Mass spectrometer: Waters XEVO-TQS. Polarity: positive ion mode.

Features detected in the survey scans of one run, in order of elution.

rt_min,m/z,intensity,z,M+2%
1.44,204.257,2.8e6,-,-
1.44,204.001,2.7e6,-,-
1.44,204.513,2.6e6,-,-
1.44,336.871,2.6e6,-,-
1.44,177.873,2.2e6,-,-
1.44,204.449,2.0e6,-,-
1.48,60.292,2.9e7,-,-
1.48,60.420,1.1e7,-,-
1.48,173.455,9.3e6,-,-
1.48,128.114,8.2e6,-,-
1.48,55.873,6.4e6,-,-
1.48,188.183,5.3e6,-,-
1.48,125.296,5.1e6,-,-
1.48,188.375,4.8e6,-,-
1.48,187.735,4.8e6,-,-
1.48,124.912,4.6e6,-,-
1.48,188.311,4.6e6,-,-
1.48,187.991,4.4e6,-,-
1.48,188.055,4.4e6,-,-
1.48,187.863,4.2e6,-,-
1.48,187.927,4.2e6,-,-
1.48,125.488,4.0e6,-,-
1.48,125.360,4.0e6,-,-
1.48,188.504,3.7e6,-,-
1.48,197.277,3.6e6,-,-
1.48,222.059,3.4e6,-,-
1.48,204.321,3.3e6,-,-
1.48,124.784,3.3e6,-,-
1.48,128.626,3.3e6,-,-
1.48,124.720,3.0e6,-,-
1.48,187.799,3.0e6,-,-
1.48,188.568,3.0e6,-,-
1.48,204.385,3.0e6,-,-
1.48,128.690,2.6e6,-,-
1.48,143.996,2.5e6,-,-
1.48,56.385,2.4e6,-,-
1.48,221.739,2.1e6,-,-
1.48,336.999,2.0e6,-,-
1.51,60.100,4.0e7,-,-
1.51,59.203,2.6e7,-,-
